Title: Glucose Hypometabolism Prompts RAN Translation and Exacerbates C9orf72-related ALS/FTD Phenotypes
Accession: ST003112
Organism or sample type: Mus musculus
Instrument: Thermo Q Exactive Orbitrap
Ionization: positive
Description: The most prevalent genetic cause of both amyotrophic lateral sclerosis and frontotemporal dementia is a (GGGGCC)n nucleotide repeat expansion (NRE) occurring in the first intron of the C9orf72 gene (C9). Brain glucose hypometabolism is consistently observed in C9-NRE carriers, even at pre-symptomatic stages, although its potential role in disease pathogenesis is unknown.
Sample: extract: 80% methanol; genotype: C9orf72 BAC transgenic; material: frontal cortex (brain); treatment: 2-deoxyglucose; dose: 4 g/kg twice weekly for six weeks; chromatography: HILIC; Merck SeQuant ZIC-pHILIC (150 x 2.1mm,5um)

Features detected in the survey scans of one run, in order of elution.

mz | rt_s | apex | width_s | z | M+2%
268.059 | 684 | 7.9e4 | 15 | - | -
527.156 | 684 | 7.7e4 | 18 | - | -
109.076 | 684 | 7.3e4 | 7 | - | -
652.227 | 684 | 7.1e4 | 15 | - | -
511.095 | 686 | 3.7e5 | 11 | - | -
451.165 | 686 | 3.3e5 | 9 | 1 | -
326.094 | 686 | 2.6e5 | 12 | - | -
185.091 | 686 | 1.8e5 | 12 | - | -
136.075 | 686 | 1.2e5 | 382 | - | -
148.113 | 686 | 9.8e4 | 5 | - | -
126.102 | 686 | 6.6e4 | 11 | - | -
115.063 | 686 | 2.6e4 | 7 | - | -
206.047 | 687 | 1.8e5 | 8 | - | -
291.154 | 687 | 1.1e5 | 8 | - | -
98.060 | 687 | 8.4e4 | 9 | - | -
138.091 | 687 | 8.3e4 | 12 | - | -
142.086 | 687 | 6.8e4 | 6 | - | -
134.081 | 687 | 5.4e4 | 6 | - | -
280.157 | 687 | 3.2e4 | 6 | - | -
148.079 | 688 | 4.2e5 | 20 | - | -
148.036 | 688 | 1.3e5 | 8 | - | -
219.995 | 688 | 6.4e4 | 13 | - | -
140.002 | 688 | 6.2e4 | 5 | - | -
400.146 | 688 | 6.1e4 | 8 | - | -
288.064 | 688 | 5.9e4 | 11 | - | -
491.155 | 688 | 2.7e4 | 8 | - | -
178.008 | 689 | 1.6e5 | 11 | - | -
340.027 | 689 | 1.5e5 | 14 | - | -
323.100 | 689 | 1.5e5 | 19 | - | -
214.098 | 689 | 1.3e5 | 32 | - | -
263.053 | 689 | 6.9e4 | 7 | - | -
176.091 | 689 | 6.5e4 | 5 | - | -
131.055 | 689 | 4.4e4 | 5 | - | -
111.091 | 689 | 2.5e4 | 11 | - | -
194.084 | 690 | 3.1e5 | 49 | - | -
318.201 | 690 | 2.6e5 | 11 | - | -
465.163 | 690 | 1.4e5 | 8 | - | -
232.139 | 690 | 1.4e5 | 17 | - | -
345.139 | 690 | 1.3e5 | 13 | - | -
460.192 | 690 | 1.1e5 | 8 | - | -
431.071 | 690 | 8.8e4 | 12 | - | -
308.066 | 690 | 6.6e4 | 6 | - | -
297.107 | 690 | 4.7e4 | 13 | - | -
251.068 | 691 | 1.6e5 | 18 | - | -
522.201 | 691 | 1.3e5 | 15 | 1 | -
204.134 | 691 | 8.7e4 | 9 | - | -
254.044 | 691 | 7.1e4 | 13 | - | -
112.039 | 691 | 7.0e4 | 11 | - | -
638.211 | 691 | 6.6e4 | 7 | - | -
123.091 | 691 | 5.3e4 | 11 | - | -
279.100 | 691 | 5.2e4 | 14 | - | -
459.184 | 691 | 2.7e4 | 13 | - | -
768.120 | 693 | 4.0e5 | 13 | 1 | 7
273.118 | 693 | 1.9e5 | 12 | - | -
259.091 | 693 | 1.5e5 | 11 | - | -
308.108 | 693 | 1.5e5 | 15 | - | -
115.050 | 693 | 1.4e5 | 9 | - | -
281.097 | 693 | 1.3e5 | 11 | - | -
454.147 | 693 | 1.1e5 | 12 | - | -
440.131 | 693 | 9.3e4 | 18 | - | -
173.091 | 693 | 7.5e4 | 13 | - | -
190.976 | 693 | 6.7e4 | 13 | - | -
89.071 | 693 | 6.6e4 | 22 | - | -
610.181 | 693 | 5.4e4 | 28 | - | -
137.107 | 693 | 5.1e4 | 8 | - | -
111.055 | 694 | 2.3e5 | 375 | - | -
156.026 | 694 | 1.1e5 | 7 | - | -
133.060 | 694 | 9.7e4 | 23 | - | -
245.058 | 694 | 8.7e4 | 11 | - | -
322.105 | 694 | 8.6e4 | 15 | - | -
213.093 | 694 | 8.1e4 | 43 | - | -
173.128 | 694 | 7.6e4 | 12 | - | -
233.168 | 694 | 7.4e4 | 9 | - | -
289.149 | 694 | 6.4e4 | 12 | - | -
281.029 | 694 | 5.4e4 | 13 | - | -
323.001 | 694 | 5.3e4 | 6 | - | -
392.128 | 694 | 5.0e4 | 6 | - | -
559.093 | 694 | 2.6e4 | 7 | - | -
308.071 | 695 | 1.9e5 | 20 | - | -
275.134 | 695 | 1.7e5 | 14 | - | -
267.081 | 695 | 1.4e5 | 8 | - | -
126.127 | 695 | 1.3e5 | 373 | - | -
185.164 | 695 | 1.2e5 | 372 | - | -
84.080 | 695 | 9.4e4 | 11 | - | -
323.029 | 695 | 9.2e4 | 6 | - | -
134.035 | 695 | 8.2e4 | 4 | - | -
112.999 | 695 | 7.9e4 | 12 | - | -
201.086 | 695 | 6.7e4 | 13 | - | -
502.155 | 695 | 6.6e4 | 7 | - | -
304.174 | 695 | 5.0e4 | 371 | - | -
134.039 | 696 | 4.0e5 | 6 | - | -
298.100 | 696 | 3.7e5 | 11 | 1 | -
277.115 | 696 | 2.1e5 | 8 | - | -
288.118 | 696 | 1.5e5 | 13 | - | -
198.096 | 696 | 1.4e5 | 13 | - | -
314.073 | 696 | 1.1e5 | 11 | - | -
391.100 | 696 | 1.1e5 | 9 | - | -
244.057 | 696 | 8.8e4 | 9 | - | -
247.128 | 696 | 7.3e4 | 11 | - | -
247.047 | 696 | 6.2e4 | 14 | - | -
136.112 | 696 | 6.2e4 | 371 | - | -
204.122 | 696 | 5.9e4 | 161 | - | -
149.080 | 696 | 5.7e4 | 49 | - | -
124.112 | 696 | 5.6e4 | 154 | - | -
269.106 | 696 | 5.3e4 | 24 | - | -
311.097 | 696 | 5.1e4 | 17 | - | -
308.118 | 696 | 3.4e4 | 8 | - | -
285.118 | 697 | 3.5e5 | 12 | 1 | -
241.030 | 697 | 2.5e5 | 12 | - | -
242.062 | 697 | 1.9e5 | 9 | - | -
203.052 | 697 | 1.8e5 | 11 | - | -
408.088 | 697 | 1.7e5 | 7 | - | -
244.078 | 697 | 1.5e5 | 11 | - | -
172.152 | 697 | 1.2e5 | 369 | - | -
184.064 | 697 | 1.2e5 | 7 | - | -
297.033 | 697 | 1.1e5 | 7 | - | -
241.226 | 697 | 1.1e5 | 371 | - | -
422.104 | 697 | 8.3e4 | 6 | - | -
153.065 | 697 | 6.5e4 | 24 | - | -
162.021 | 697 | 4.2e4 | 17 | - | -
255.058 | 699 | 1.9e5 | 8 | - | -
444.236 | 699 | 1.6e5 | 14 | - | -
151.086 | 699 | 1.1e5 | 30 | - | -
84.080 | 699 | 9.7e4 | 10 | - | -
155.117 | 699 | 6.9e4 | 322 | - | -
332.155 | 699 | 6.2e4 | 11 | - | -
234.096 | 699 | 5.4e4 | 11 | - | -
142.049 | 699 | 4.8e4 | 24 | - | -
161.070 | 699 | 4.3e4 | 363 | - | -
174.112 | 699 | 3.5e4 | 8 | - | -
275.051 | 700 | 4.6e5 | 11 | 1 | -
233.076 | 700 | 2.5e5 | 10 | - | -
276.154 | 700 | 2.1e5 | 11 | - | -
247.139 | 700 | 1.5e5 | 11 | - | -
249.107 | 700 | 1.5e5 | 12 | - | -
416.070 | 700 | 1.4e5 | 10 | - | -
289.078 | 700 | 7.5e4 | 12 | - | -
258.144 | 700 | 7.4e4 | 10 | - | -
328.124 | 700 | 7.3e4 | 16 | - | -
188.055 | 700 | 5.3e4 | 6 | - | -
180.086 | 700 | 4.1e4 | 13 | - | -
142.019 | 701 | 1.4e5 | 11 | - | -
184.066 | 701 | 9.7e4 | 6 | - | -
323.108 | 701 | 8.6e4 | 6 | - | -
337.123 | 701 | 6.4e4 | 8 | - | -
303.129 | 701 | 5.3e4 | 10 | - | -
213.123 | 701 | 5.0e4 | 310 | - | -
157.133 | 701 | 4.6e4 | 242 | - | -
271.031 | 701 | 4.4e4 | 6 | - | -
487.205 | 701 | 3.7e4 | 10 | - | -
136.086 | 701 | 3.0e4 | 8 | - | -
219.097 | 702 | 2.9e5 | 25 | - | -
228.026 | 702 | 1.9e5 | 10 | - | -
470.142 | 702 | 1.9e5 | 24 | - | -
446.045 | 702 | 1.2e5 | 11 | - | -
133.073 | 702 | 6.2e4 | 14 | - | -
160.096 | 702 | 5.5e4 | 47 | - | -
165.113 | 702 | 5.3e4 | 34 | - | -
285.068 | 702 | 4.4e4 | 6 | - | -
390.081 | 702 | 3.9e4 | 7 | - | -
590.126 | 702 | 3.3e4 | 6 | - | -
205.034 | 703 | 3.3e5 | 17 | - | -
343.011 | 703 | 1.5e5 | 12 | - | -
449.108 | 703 | 1.2e5 | 13 | - | -
325.091 | 703 | 1.1e5 | 11 | - | -
331.088 | 703 | 1.1e5 | 7 | - | -
157.073 | 703 | 7.8e4 | 20 | - | -
261.193 | 703 | 7.3e4 | 10 | - | -
248.169 | 703 | 6.2e4 | 148 | - | -
587.064 | 703 | 6.0e4 | 5 | - | -
167.048 | 703 | 4.9e4 | 40 | - | -
205.118 | 703 | 4.3e4 | 8 | - | -
423.139 | 703 | 4.2e4 | 6 | - | -
442.183 | 703 | 4.2e4 | 13 | - | -
257.089 | 703 | 4.1e4 | 7 | - | -
138.066 | 703 | 3.5e4 | 70 | - | -
252.143 | 703 | 3.5e4 | 7 | - | -
565.082 | 705 | 3.0e5 | 8 | - | -
250.050 | 705 | 2.3e5 | 11 | - | -
143.023 | 705 | 1.8e5 | 11 | - | -
706.100 | 705 | 1.3e5 | 7 | - | -
263.086 | 705 | 9.2e4 | 11 | - | -
377.176 | 705 | 6.6e4 | 8 | - | -
179.982 | 705 | 6.1e4 | 13 | - | -
520.179 | 705 | 5.7e4 | 19 | - | -
120.966 | 705 | 5.3e4 | 22 | - | -
127.061 | 705 | 4.6e4 | 116 | - | -
186.033 | 705 | 4.4e4 | 55 | - | -
175.118 | 705 | 3.6e4 | 7 | - | -
140.081 | 705 | 3.1e4 | 18 | - | -
227.060 | 705 | 2.8e4 | 7 | - | -
172.060 | 706 | 3.3e5 | 11 | - | -
305.026 | 706 | 3.0e5 | 12 | - | -
559.156 | 706 | 2.2e5 | 12 | 1 | -
183.052 | 706 | 1.8e5 | 11 | - | -
290.145 | 706 | 1.5e5 | 9 | - | -
167.081 | 706 | 7.7e4 | 367 | - | -
114.127 | 706 | 7.6e4 | 360 | - | -
466.019 | 706 | 7.3e4 | 10 | - | -
212.084 | 706 | 6.9e4 | 16 | - | -
562.093 | 706 | 6.6e4 | 11 | - | -
157.097 | 706 | 5.1e4 | 352 | - | -
395.160 | 706 | 4.6e4 | 7 | - | -
262.026 | 706 | 4.4e4 | 7 | - | -
97.039 | 706 | 4.0e4 | 37 | - | -
311.115 | 706 | 4.0e4 | 24 | - | -
319.123 | 706 | 3.7e4 | 12 | - | -
270.147 | 706 | 3.5e4 | 13 | - | -
259.128 | 706 | 3.5e4 | 9 | - | -
224.185 | 706 | 3.2e4 | 15 | - | -
156.083 | 706 | 2.6e4 | 5 | - | -
268.102 | 707 | 3.9e5 | 25 | - | -
335.134 | 707 | 8.9e4 | 11 | 1 | -
304.160 | 707 | 8.4e4 | 7 | - | -
163.053 | 707 | 8.3e4 | 70 | - | -
315.157 | 707 | 7.9e4 | 15 | - | -
212.105 | 707 | 7.0e4 | 11 | - | -
137.065 | 707 | 5.9e4 | 244 | - | -
127.050 | 707 | 5.6e4 | 304 | - | -
132.071 | 707 | 5.4e4 | 30 | - | -
132.081 | 707 | 4.9e4 | 16 | - | -
235.912 | 707 | 4.4e4 | 19 | - | -
251.184 | 707 | 3.7e4 | 21 | - | -
195.087 | 707 | 3.5e4 | 13 | - | -
182.031 | 707 | 3.4e4 | 28 | - | -
303.066 | 707 | 3.3e4 | 11 | - | -
248.031 | 707 | 2.9e4 | 15 | - | -
405.198 | 707 | 2.8e4 | 7 | - | -
508.169 | 708 | 1.9e5 | 23 | 1 | -
380.122 | 708 | 6.6e4 | 11 | - | -
126.066 | 708 | 6.4e4 | 17 | - | -
142.035 | 708 | 5.9e4 | 11 | - | -
164.143 | 708 | 5.2e4 | 354 | - | -
259.112 | 708 | 4.7e4 | 30 | - | -
152.081 | 708 | 4.5e4 | 160 | - | -
200.022 | 708 | 3.8e4 | 23 | - | -
596.076 | 708 | 3.7e4 | 6 | - | -
184.096 | 708 | 2.7e4 | 16 | - | -
654.081 | 709 | 5.7e4 | 9 | - | -
128.081 | 709 | 5.1e4 | 30 | - | -
136.021 | 709 | 3.0e4 | 18 | - | -
199.107 | 709 | 2.9e4 | 7 | - | -
234.096 | 709 | 2.4e4 | 5 | - | -
302.062 | 711 | 3.9e5 | 16 | - | -
372.044 | 711 | 2.9e5 | 11 | - | -
260.052 | 711 | 1.9e5 | 11 | - | -
274.067 | 711 | 1.9e5 | 12 | - | -
513.063 | 711 | 1.7e5 | 10 | - | -
443.081 | 711 | 6.7e4 | 18 | - | -
477.039 | 711 | 3.8e4 | 7 | - | -
181.037 | 711 | 3.0e4 | 7 | - | -
115.063 | 711 | 2.8e4 | 9 | - | -
310.112 | 712 | 3.4e5 | 28 | - | -
252.072 | 712 | 3.2e5 | 9 | - | -
176.066 | 712 | 3.2e5 | 10 | - | -
284.052 | 712 | 1.9e5 | 13 | - | -
262.091 | 712 | 1.2e5 | 28 | - | -
455.057 | 712 | 1.1e5 | 11 | - | -
394.026 | 712 | 9.6e4 | 13 | - | -
115.039 | 712 | 7.6e4 | 13 | - | -
150.076 | 712 | 7.3e4 | 10 | - | -
292.102 | 712 | 6.4e4 | 22 | - | -
122.060 | 712 | 4.8e4 | 352 | - | -
364.062 | 712 | 4.1e4 | 11 | - | -
440.131 | 712 | 3.9e4 | 12 | - | -
181.096 | 712 | 3.0e4 | 10 | - | -
248.052 | 713 | 3.0e5 | 12 | - | -
214.047 | 713 | 2.6e5 | 11 | - | -
133.074 | 713 | 6.2e4 | 12 | - | -
133.049 | 713 | 6.0e4 | 10 | - | -
544.057 | 713 | 4.6e4 | 5 | - | -
132.080 | 713 | 4.0e4 | 15 | - | -
190.047 | 714 | 4.4e5 | 10 | - | -
202.070 | 714 | 4.1e5 | 10 | 1 | -
98.984 | 714 | 4.1e5 | 12 | - | -
116.010 | 714 | 3.0e5 | 16 | - | -
345.033 | 714 | 1.4e5 | 7 | - | -
250.997 | 714 | 1.3e5 | 16 | - | -
261.119 | 714 | 1.2e5 | 13 | - | -
336.021 | 714 | 9.6e4 | 13 | - | -
174.076 | 714 | 6.7e4 | 31 | - | -
380.111 | 714 | 6.0e4 | 16 | - | -
156.065 | 714 | 5.9e4 | 33 | - | -
230.102 | 714 | 4.9e4 | 11 | - | -
145.985 | 714 | 4.3e4 | 19 | - | -
177.086 | 714 | 4.1e4 | 16 | - | -
253.179 | 714 | 3.1e4 | 15 | - | -
188.127 | 714 | 2.6e4 | 7 | - | -
154.049 | 714 | 2.5e4 | 13 | - | -
148.079 | 716 | 2.6e5 | 41 | - | -
306.057 | 716 | 1.1e5 | 10 | - | -
102.091 | 716 | 9.4e4 | 239 | - | -
236.095 | 716 | 7.8e4 | 14 | - | -
320.073 | 716 | 5.6e4 | 9 | - | -
279.100 | 716 | 5.0e4 | 27 | - | -
162.123 | 716 | 4.1e4 | 25 | - | -
268.057 | 716 | 3.6e4 | 7 | - | -
305.062 | 716 | 2.8e4 | 5 | - | -
250.046 | 717 | 1.7e5 | 10 | - | -
238.091 | 717 | 1.4e5 | 21 | - | -
179.063 | 717 | 7.0e4 | 239 | - | -
399.044 | 717 | 5.9e4 | 6 | - | -
527.078 | 717 | 5.4e4 | 12 | - | -
392.093 | 717 | 3.7e4 | 6 | - | -
156.101 | 717 | 3.5e4 | 22 | - | -
319.089 | 717 | 3.2e4 | 7 | - | -
133.075 | 717 | 2.7e4 | 10 | - | -
242.076 | 718 | 4.7e5 | 11 | 1 | -
262.068 | 718 | 4.6e5 | 12 | 1 | -
255.063 | 718 | 3.3e5 | 10 | - | -
245.041 | 718 | 2.5e5 | 12 | - | -
253.007 | 718 | 2.4e5 | 16 | - | -
244.057 | 718 | 2.1e5 | 11 | - | -
176.046 | 718 | 1.5e5 | 11 | - | -
166.086 | 718 | 1.3e5 | 308 | - | -
378.078 | 718 | 1.0e5 | 13 | - | -
346.125 | 718 | 9.7e4 | 11 | - | -
140.994 | 718 | 5.2e4 | 10 | - | -
370.050 | 718 | 4.7e4 | 7 | - | -
134.071 | 718 | 3.1e4 | 19 | - | -
227.031 | 719 | 3.8e5 | 12 | - | -
317.073 | 719 | 2.4e5 | 11 | - | -
232.036 | 719 | 1.8e5 | 13 | - | -
111.044 | 719 | 1.7e5 | 14 | - | -
250.091 | 719 | 1.6e5 | 11 | - | -
226.047 | 719 | 9.3e4 | 14 | - | -
176.044 | 719 | 6.6e4 | 10 | - | -
684.252 | 719 | 4.8e4 | 24 | - | -
279.118 | 719 | 4.7e4 | 42 | - | -
135.041 | 719 | 4.3e4 | 10 | - | -
386.060 | 720 | 3.6e5 | 12 | - | -
175.071 | 720 | 2.7e5 | 13 | - | -
206.065 | 720 | 1.4e5 | 10 | - | -
272.979 | 720 | 8.2e4 | 10 | - | -
701.095 | 720 | 5.6e4 | 12 | - | -
446.026 | 720 | 5.2e4 | 7 | - | -
260.033 | 720 | 4.8e4 | 14 | - | -
126.091 | 720 | 4.7e4 | 360 | - | -
346.159 | 720 | 3.8e4 | 12 | - | -
120.065 | 722 | 4.0e5 | 22 | - | -
187.071 | 722 | 1.9e5 | 12 | - | -
292.113 | 722 | 1.9e5 | 16 | - | -
244.081 | 722 | 1.9e5 | 13 | - | -
262.139 | 722 | 1.5e5 | 11 | - | -
74.023 | 722 | 9.7e4 | 13 | - | -
296.054 | 722 | 8.9e4 | 14 | - | -
345.000 | 722 | 8.5e4 | 10 | - | -
282.997 | 722 | 7.5e4 | 11 | - | -
408.041 | 722 | 7.3e4 | 13 | - | -
176.961 | 722 | 6.2e4 | 14 | - | -
323.108 | 722 | 5.5e4 | 17 | - | -
339.069 | 722 | 5.5e4 | 10 | - | -
582.059 | 722 | 5.3e4 | 10 | - | -
185.114 | 722 | 5.2e4 | 16 | - | -
122.081 | 722 | 4.8e4 | 27 | - | -
277.095 | 722 | 4.3e4 | 16 | - | -
383.216 | 722 | 4.2e4 | 34 | - | -
374.005 | 722 | 4.0e4 | 12 | - | -
255.028 | 722 | 3.7e4 | 13 | - | -
159.076 | 722 | 3.5e4 | 88 | - | -
156.026 | 722 | 3.5e4 | 8 | - | -
217.987 | 722 | 3.3e4 | 7 | - | -
269.073 | 722 | 3.2e4 | 10 | - | -
224.052 | 722 | 2.8e4 | 16 | - | -
344.094 | 723 | 2.8e5 | 10 | 1 | -
157.060 | 723 | 2.1e5 | 14 | - | -
276.014 | 723 | 1.7e5 | 10 | - | -
217.081 | 723 | 1.5e5 | 12 | - | -
230.042 | 723 | 1.4e5 | 23 | - | -
199.034 | 723 | 1.2e5 | 8 | - | -
122.027 | 723 | 1.1e5 | 23 | - | -
193.081 | 723 | 1.1e5 | 12 | - | -
254.032 | 723 | 1.1e5 | 8 | - | -
177.052 | 723 | 1.0e5 | 13 | - | -
297.980 | 723 | 8.8e4 | 8 | - | -
484.275 | 723 | 7.0e4 | 18 | - | -
228.122 | 723 | 5.3e4 | 32 | - | -
241.985 | 723 | 5.0e4 | 18 | - | -
286.997 | 723 | 4.5e4 | 8 | - | -
360.068 | 723 | 4.5e4 | 7 | - | -
223.089 | 723 | 4.1e4 | 11 | - | -
375.060 | 723 | 4.1e4 | 5 | - | -
319.123 | 723 | 3.8e4 | 22 | - | -
330.984 | 723 | 3.7e4 | 5 | - | -
228.097 | 723 | 3.5e4 | 8 | - | -
163.125 | 723 | 3.1e4 | 21 | - | -
564.096 | 724 | 1.2e5 | 11 | - | -
182.063 | 724 | 1.1e5 | 11 | - | -
500.089 | 724 | 9.6e4 | 11 | - | -
389.048 | 724 | 9.6e4 | 11 | - | -
466.061 | 724 | 7.6e4 | 10 | - | -
257.089 | 724 | 7.4e4 | 13 | - | -
210.075 | 724 | 7.1e4 | 10 | - | -
245.057 | 724 | 3.9e4 | 12 | - | -
134.040 | 724 | 3.8e4 | 8 | - | -
150.058 | 724 | 3.6e4 | 60 | - | -
290.134 | 725 | 1.5e5 | 10 | - | -
342.068 | 725 | 1.4e5 | 13 | - | -
276.154 | 725 | 1.0e5 | 14 | - | -
146.081 | 725 | 8.6e4 | 352 | - | -
